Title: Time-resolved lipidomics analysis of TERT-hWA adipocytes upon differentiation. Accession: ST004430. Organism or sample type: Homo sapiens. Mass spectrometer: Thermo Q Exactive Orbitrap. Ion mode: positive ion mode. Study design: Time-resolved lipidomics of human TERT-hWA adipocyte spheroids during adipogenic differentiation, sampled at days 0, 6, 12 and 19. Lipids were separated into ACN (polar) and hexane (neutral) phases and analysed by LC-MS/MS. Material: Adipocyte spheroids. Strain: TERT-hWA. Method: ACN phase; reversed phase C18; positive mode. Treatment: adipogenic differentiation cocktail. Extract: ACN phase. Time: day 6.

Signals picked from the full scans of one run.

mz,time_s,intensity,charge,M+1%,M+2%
295.1897,1273,5.2e4,-,-,-
381.3412,1273,4.7e4,-,-,-
400.2978,1275,4.5e4,-,-,-
752.7915,1278,7.0e4,-,-,-
346.0321,1278,5.3e4,-,-,-
562.5202,1278,5.0e4,-,-,-
555.1776,1278,4.1e4,-,-,-
257.1748,1278,4.1e4,-,-,-
274.1714,1281,6.1e4,-,-,-
560.4235,1281,5.1e4,-,-,-
601.4724,1281,4.5e4,-,-,-
341.2669,1281,4.4e4,-,-,-
355.1732,1281,4.1e4,-,-,-
265.1050,1283,5.0e4,-,-,-
350.2178,1283,4.4e4,-,-,-
514.8764,1286,6.1e4,-,-,-
348.2021,1286,4.7e4,-,-,-
339.1783,1286,4.0e4,-,-,-
923.7471,1289,8.9e4,-,-,-
322.2956,1289,4.9e4,-,-,-
815.7111,1289,4.6e4,-,-,-
276.2174,1291,6.9e4,-,-,-
377.2690,1291,5.0e4,-,-,-
300.1138,1291,4.8e4,-,-,-
327.3819,1294,5.2e4,-,-,-
326.2542,1294,4.8e4,-,-,-
321.2404,1297,5.6e4,-,-,-
897.7314,1299,6.9e4,-,-,-
351.1782,1299,5.4e4,-,-,-
267.2686,1299,5.0e4,-,-,-
379.2528,1299,4.8e4,-,-,-
268.1546,1299,4.4e4,-,-,-
303.9853,1299,3.8e4,-,-,-
641.8386,1302,9.2e4,-,-,-
329.2303,1305,6.2e4,-,-,-
261.1312,1305,6.0e4,-,-,-
283.1755,1305,5.0e4,-,-,-
456.2304,1307,6.0e4,-,-,-
304.2123,1307,5.5e4,-,-,-
273.1390,1307,5.1e4,-,-,-
289.1775,1307,4.9e4,-,-,-
613.1839,1307,4.9e4,-,-,-
820.7786,1310,6.1e4,-,-,-
448.3509,1310,4.8e4,-,-,-
432.9190,1310,4.1e4,-,-,-
305.1722,1310,4.1e4,-,-,-
850.7865,1312,1.4e5,1,63,-
855.7420,1312,1.4e5,1,53,-
334.2226,1312,5.4e4,-,-,-
295.9427,1312,5.2e4,-,-,-
398.8882,1312,5.0e4,-,-,-
604.7904,1312,4.6e4,-,-,-
297.2792,1312,4.6e4,-,-,-
777.8133,1315,7.2e4,-,-,-
495.8345,1315,5.3e4,-,-,-
369.2976,1315,4.6e4,-,-,-
463.1314,1315,4.5e4,-,-,-
291.1569,1318,4.4e4,-,-,-
332.9158,1320,5.4e4,-,-,-
612.8792,1320,5.4e4,-,-,-
563.3710,1320,4.7e4,-,-,-
400.9033,1320,4.3e4,-,-,-
330.2640,1323,4.9e4,-,-,-
538.1455,1323,4.8e4,-,-,-
601.4720,1323,4.7e4,-,-,-
606.7881,1323,4.5e4,-,-,-
750.7946,1326,1.0e5,-,-,-
829.7269,1326,8.0e4,-,-,-
308.9405,1326,5.6e4,-,-,-
387.1361,1326,4.3e4,-,-,-
824.7697,1328,9.1e4,-,-,-
276.1447,1334,4.3e4,-,-,-
355.1732,1334,4.3e4,-,-,-
682.8070,1336,1.3e5,-,-,-
321.2056,1336,5.4e4,-,-,-
291.1936,1336,4.4e4,-,-,-
289.1776,1342,5.3e4,-,-,-
638.6568,1342,4.7e4,-,-,-
344.1858,1342,4.6e4,-,-,-
833.2419,1342,4.5e4,-,-,-
439.8723,1344,5.5e4,-,-,-
409.2720,1344,4.1e4,-,-,-
263.1626,1344,4.0e4,-,-,-
319.2844,1347,6.0e4,-,-,-
803.5441,1347,4.9e4,-,-,-
613.1837,1347,4.4e4,-,-,-
659.5139,1347,4.2e4,-,-,-
283.9731,1347,4.1e4,-,-,-
558.8578,1350,1.5e5,-,-,-
462.1472,1350,7.4e4,-,-,-
886.7688,1350,6.2e4,-,-,-
538.1642,1350,5.8e4,-,-,-
274.1714,1350,5.4e4,-,-,-
427.2461,1350,5.3e4,-,-,-
556.9443,1350,5.2e4,-,-,-
407.2795,1350,4.7e4,-,-,-
296.2071,1350,4.6e4,-,-,-
377.2689,1352,4.8e4,-,-,-
310.9132,1360,7.3e4,-,-,-
309.2838,1360,6.2e4,-,-,-
910.7928,1360,5.2e4,-,-,-
352.2338,1360,5.1e4,-,-,-
560.4235,1360,5.0e4,-,-,-
279.1938,1360,4.8e4,-,-,-
432.9188,1363,4.3e4,-,-,-
300.2536,1365,5.3e4,-,-,-
341.2669,1365,4.8e4,-,-,-
291.1936,1365,4.6e4,-,-,-
330.1911,1365,4.1e4,-,-,-
904.8328,1368,8.3e4,1,65,-
355.1730,1371,5.4e4,-,-,-
638.6563,1371,4.5e4,-,-,-
833.2415,1371,4.4e4,-,-,-
363.9302,1373,1.0e5,-,-,-
400.2976,1373,5.0e4,-,-,-
909.7890,1376,7.5e4,-,-,-
353.1939,1376,5.3e4,-,-,-
463.1312,1376,4.6e4,-,-,-
350.2178,1376,4.4e4,-,-,-
319.2844,1379,5.4e4,-,-,-
379.2530,1381,5.2e4,-,-,-
279.1802,1381,5.1e4,-,-,-
322.2954,1381,4.8e4,-,-,-
631.8097,1381,4.6e4,-,-,-
604.7908,1381,4.5e4,-,-,-
263.0817,1381,4.1e4,-,-,-
276.2618,1384,5.0e4,-,-,-
332.9158,1384,5.0e4,-,-,-
504.3610,1384,4.8e4,-,-,-
297.2792,1384,4.6e4,-,-,-
300.1809,1387,5.8e4,-,-,-
330.2641,1387,5.0e4,-,-,-
601.4720,1387,4.8e4,-,-,-
359.8590,1387,3.7e4,-,-,-
628.1939,1389,5.0e4,-,-,-
489.8763,1389,4.5e4,-,-,-
391.2582,1392,4.6e4,-,-,-
384.3475,1392,4.3e4,-,-,-
407.2794,1395,5.1e4,-,-,-
803.5441,1395,4.3e4,-,-,-
346.0320,1397,4.7e4,-,-,-
538.1459,1397,4.6e4,-,-,-
263.1629,1400,4.1e4,-,-,-
635.8800,1403,5.6e4,-,-,-
339.1782,1403,5.1e4,-,-,-
301.1633,1403,4.8e4,-,-,-
307.1519,1403,4.5e4,-,-,-
328.2484,1405,6.7e4,-,-,-
514.8761,1405,5.1e4,-,-,-
833.2431,1405,4.9e4,-,-,-
421.8890,1405,4.6e4,-,-,-
560.4234,1405,4.3e4,-,-,-
334.2228,1408,5.2e4,-,-,-
830.8092,1408,5.0e4,-,-,-
585.4774,1411,4.9e4,-,-,-
665.4611,1413,5.5e4,-,-,-
365.1937,1413,4.7e4,-,-,-
304.2123,1413,4.5e4,-,-,-
252.0507,1413,4.4e4,-,-,-
495.8344,1416,5.9e4,-,-,-
283.1754,1416,5.9e4,-,-,-
750.5592,1416,5.6e4,-,-,-
286.1652,1416,5.3e4,-,-,-
498.4004,1419,4.5e4,-,-,-
408.3322,1421,4.9e4,-,-,-
291.1566,1421,4.6e4,-,-,-
297.2792,1421,4.4e4,-,-,-
268.2122,1424,1.2e5,-,-,-
268.1546,1424,5.5e4,-,-,-
377.3267,1427,6.8e4,-,-,-
626.2123,1427,6.3e4,-,-,-
295.9427,1427,4.8e4,-,-,-
344.1858,1427,4.7e4,-,-,-
392.2287,1429,5.7e4,-,-,-
319.2844,1429,5.6e4,-,-,-
688.5219,1429,4.7e4,-,-,-
279.1937,1429,4.4e4,-,-,-
380.2283,1432,4.3e4,-,-,-
709.8259,1437,8.4e4,-,-,-
360.2372,1437,4.2e4,-,-,-
326.2543,1440,7.0e4,-,-,-
563.8221,1440,5.9e4,-,-,-
616.8165,1443,9.6e4,-,-,-
463.1313,1443,5.7e4,-,-,-
391.3109,1443,3.9e4,-,-,-
379.2530,1445,5.2e4,-,-,-
267.2686,1445,5.0e4,-,-,-
478.9276,1445,4.7e4,-,-,-
252.2172,1445,4.3e4,-,-,-
407.2795,1448,5.6e4,-,-,-
303.9851,1448,4.7e4,-,-,-
279.1802,1450,5.5e4,-,-,-
536.8034,1450,5.3e4,-,-,-
631.8099,1450,4.9e4,-,-,-
392.2287,1453,4.9e4,-,-,-
283.9732,1453,4.7e4,-,-,-
273.1390,1459,5.7e4,-,-,-
371.1014,1459,5.4e4,-,-,-
291.1936,1459,4.6e4,-,-,-
357.2038,1459,4.5e4,-,-,-
268.1992,1461,5.3e4,-,-,-
604.7907,1461,5.2e4,-,-,-
369.2975,1461,4.4e4,-,-,-
291.1568,1461,4.3e4,-,-,-
628.1942,1464,5.9e4,-,-,-
295.1900,1464,5.1e4,-,-,-
311.2946,1464,5.0e4,-,-,-
269.0745,1467,6.6e4,-,-,-
257.1747,1467,5.4e4,-,-,-
300.1137,1467,5.4e4,-,-,-
286.2743,1467,5.0e4,-,-,-
295.9426,1467,4.5e4,-,-,-
371.8851,1467,4.3e4,-,-,-
702.5369,1469,5.9e4,-,-,-
355.2817,1472,7.0e4,-,-,-
327.3818,1472,5.4e4,-,-,-
601.4718,1472,5.3e4,-,-,-
329.2302,1472,5.2e4,-,-,-
258.2068,1475,6.1e4,-,-,-
441.2106,1475,5.8e4,-,-,-
309.2838,1477,5.4e4,-,-,-
281.2109,1477,4.0e4,-,-,-
556.9441,1480,5.8e4,-,-,-
803.5440,1480,4.9e4,-,-,-
344.2065,1480,4.3e4,-,-,-
420.9686,1483,8.7e4,-,-,-
385.2927,1483,5.6e4,-,-,-
429.3193,1483,5.5e4,-,-,-
341.2670,1483,5.3e4,-,-,-
307.3041,1483,4.7e4,-,-,-
265.1050,1485,6.5e4,-,-,-
563.8221,1485,5.6e4,-,-,-
286.1652,1485,5.2e4,-,-,-
355.1733,1485,4.9e4,-,-,-
305.2453,1488,7.8e4,-,-,-
330.1913,1488,4.7e4,-,-,-
407.2797,1488,4.6e4,-,-,-
252.2173,1488,4.4e4,-,-,-
421.8890,1488,4.2e4,-,-,-
462.1471,1490,8.7e4,-,-,-
538.1463,1490,5.6e4,-,-,-
833.2427,1490,4.8e4,-,-,-
488.9563,1493,7.1e4,-,-,-
380.2283,1493,5.8e4,-,-,-
346.0320,1493,5.6e4,-,-,-
568.3252,1493,4.8e4,-,-,-
594.6023,1493,4.5e4,-,-,-
272.2587,1496,5.8e4,-,-,-
463.1314,1496,5.7e4,-,-,-
613.1839,1496,5.3e4,-,-,-
301.9883,1496,4.8e4,-,-,-
291.1937,1498,4.6e4,-,-,-
353.1939,1504,6.1e4,-,-,-
300.2537,1504,5.3e4,-,-,-
305.1720,1504,5.2e4,-,-,-
253.1206,1504,4.8e4,-,-,-
301.1632,1506,5.4e4,-,-,-
279.1802,1506,5.3e4,-,-,-
304.2123,1506,5.2e4,-,-,-
367.2102,1506,5.1e4,-,-,-
344.1858,1506,4.9e4,-,-,-
276.1446,1506,4.4e4,-,-,-
268.1991,1509,4.9e4,-,-,-
628.1940,1512,5.1e4,-,-,-
585.4770,1512,5.1e4,-,-,-
374.3268,1514,5.6e4,-,-,-
787.8420,1514,5.4e4,-,-,-
303.2897,1517,9.6e4,-,-,-
286.1652,1517,5.4e4,-,-,-
381.3411,1520,5.6e4,-,-,-
402.3581,1525,5.7e4,-,-,-
362.2271,1525,5.3e4,-,-,-
257.2114,1525,4.7e4,-,-,-
263.1631,1525,4.6e4,-,-,-
568.3250,1525,4.5e4,-,-,-
659.5140,1525,4.3e4,-,-,-
281.2110,1527,5.3e4,-,-,-
289.1775,1530,6.1e4,-,-,-
762.8205,1530,5.3e4,-,-,-
292.1757,1530,5.1e4,-,-,-
291.1568,1530,4.9e4,-,-,-
287.1475,1533,5.6e4,-,-,-
680.8669,1535,6.4e4,-,-,-
626.2128,1535,6.2e4,-,-,-
377.2690,1535,5.9e4,-,-,-
906.8262,1535,4.7e4,-,-,-
334.3319,1535,4.7e4,-,-,-
355.1733,1538,4.7e4,-,-,-
371.8851,1538,4.0e4,-,-,-
306.2426,1541,6.5e4,-,-,-
455.3139,1543,7.4e4,-,-,-
886.7685,1543,5.1e4,-,-,-
300.1136,1546,5.0e4,-,-,-
305.1721,1549,4.7e4,-,-,-
279.1938,1551,5.2e4,-,-,-
276.1446,1554,5.9e4,-,-,-
341.2671,1554,5.4e4,-,-,-
339.1783,1557,5.3e4,-,-,-
571.4366,1557,4.7e4,-,-,-
279.1802,1559,5.3e4,-,-,-
429.3196,1559,4.6e4,-,-,-
555.1772,1562,5.5e4,-,-,-
330.2640,1562,5.0e4,-,-,-
286.1652,1565,5.0e4,-,-,-
332.8400,1565,4.8e4,-,-,-
258.2068,1567,5.9e4,-,-,-
391.3113,1567,4.7e4,-,-,-
538.1641,1570,7.2e4,-,-,-
306.2641,1570,5.4e4,-,-,-
378.3214,1570,5.1e4,-,-,-
384.3474,1570,4.8e4,-,-,-
297.2055,1570,4.7e4,-,-,-
439.8723,1572,5.8e4,-,-,-
646.4600,1572,5.6e4,-,-,-
312.3628,1572,5.4e4,-,-,-
638.6568,1572,5.4e4,-,-,-
364.1755,1572,5.3e4,-,-,-
369.2974,1572,4.9e4,-,-,-
513.3717,1575,7.4e4,-,-,-
606.7877,1578,5.2e4,-,-,-
256.1547,1578,5.0e4,-,-,-
371.1015,1578,4.9e4,-,-,-
357.9194,1578,4.8e4,-,-,-
371.8851,1578,4.7e4,-,-,-
670.8381,1580,6.0e4,-,-,-
272.2588,1580,5.4e4,-,-,-
478.9275,1580,4.6e4,-,-,-
659.5136,1580,4.6e4,-,-,-
355.2819,1583,6.9e4,-,-,-
253.1207,1583,5.3e4,-,-,-
568.3249,1583,5.1e4,-,-,-
344.1858,1586,4.9e4,-,-,-
560.5216,1588,6.4e4,-,-,-
268.1992,1588,5.9e4,-,-,-
360.2015,1588,5.2e4,-,-,-
818.7822,1588,4.8e4,-,-,-
362.2274,1591,4.7e4,-,-,-
563.8224,1594,5.3e4,-,-,-
409.9181,1594,5.1e4,-,-,-
300.1810,1596,7.0e4,-,-,-
311.2948,1596,5.8e4,-,-,-
326.2545,1596,5.3e4,-,-,-
305.1721,1599,5.4e4,-,-,-
286.2744,1599,5.0e4,-,-,-
289.1777,1602,6.6e4,-,-,-
276.2619,1602,5.5e4,-,-,-
300.2537,1602,4.8e4,-,-,-
310.2006,1604,7.1e4,-,-,-
351.1782,1604,6.1e4,-,-,-
538.8004,1604,5.9e4,-,-,-
400.8848,1604,4.6e4,-,-,-
832.2417,1607,6.3e4,-,-,-
256.2638,1609,1.2e5,-,-,-
279.1802,1609,7.4e4,-,-,-
276.1447,1609,6.6e4,-,-,-
371.1015,1609,5.7e4,-,-,-
374.2177,1609,5.4e4,-,-,-
688.5222,1609,4.6e4,-,-,-
774.2740,1612,6.8e4,-,-,-
585.4767,1612,5.9e4,-,-,-
253.1209,1612,5.5e4,-,-,-
293.1962,1615,9.7e4,-,-,-
665.4614,1615,7.5e4,-,-,-
306.2642,1615,5.4e4,-,-,-
379.2530,1617,8.0e4,-,-,-
267.2687,1617,5.7e4,-,-,-
563.3708,1620,7.8e4,-,-,-
256.1625,1620,5.5e4,-,-,-
291.1567,1620,5.2e4,-,-,-
546.3437,1623,1.3e5,-,-,-
541.4512,1623,8.0e4,-,-,-
321.2057,1623,7.3e4,-,-,-
463.1316,1623,6.6e4,-,-,-
352.2338,1623,6.1e4,-,-,-
344.0351,1623,5.9e4,-,-,-
323.1827,1623,5.0e4,-,-,-
659.5141,1623,5.0e4,-,-,-
346.0320,1623,4.9e4,-,-,-
391.2583,1625,6.6e4,-,-,-
334.8373,1625,6.2e4,-,-,-
555.4663,1625,6.1e4,-,-,-
418.2441,1625,4.4e4,-,-,-
304.1758,1628,1.3e5,-,-,-
272.2224,1628,7.3e4,-,-,-
601.4722,1628,6.7e4,-,-,-
258.2068,1628,5.9e4,-,-,-
402.3581,1628,5.8e4,-,-,-
280.1756,1628,5.4e4,-,-,-
297.2057,1628,5.1e4,-,-,-
336.2020,1631,1.3e5,-,-,-
309.2275,1631,1.2e5,-,-,-
400.8280,1631,8.0e4,-,-,-
286.2016,1631,7.0e4,-,-,-
613.1839,1631,6.9e4,-,-,-
286.1652,1631,6.6e4,-,-,-
330.2641,1631,6.2e4,-,-,-
524.8346,1631,6.0e4,-,-,-
273.1390,1631,5.3e4,-,-,-
389.2687,1631,4.7e4,-,-,-
326.2689,1633,9.9e4,-,-,-
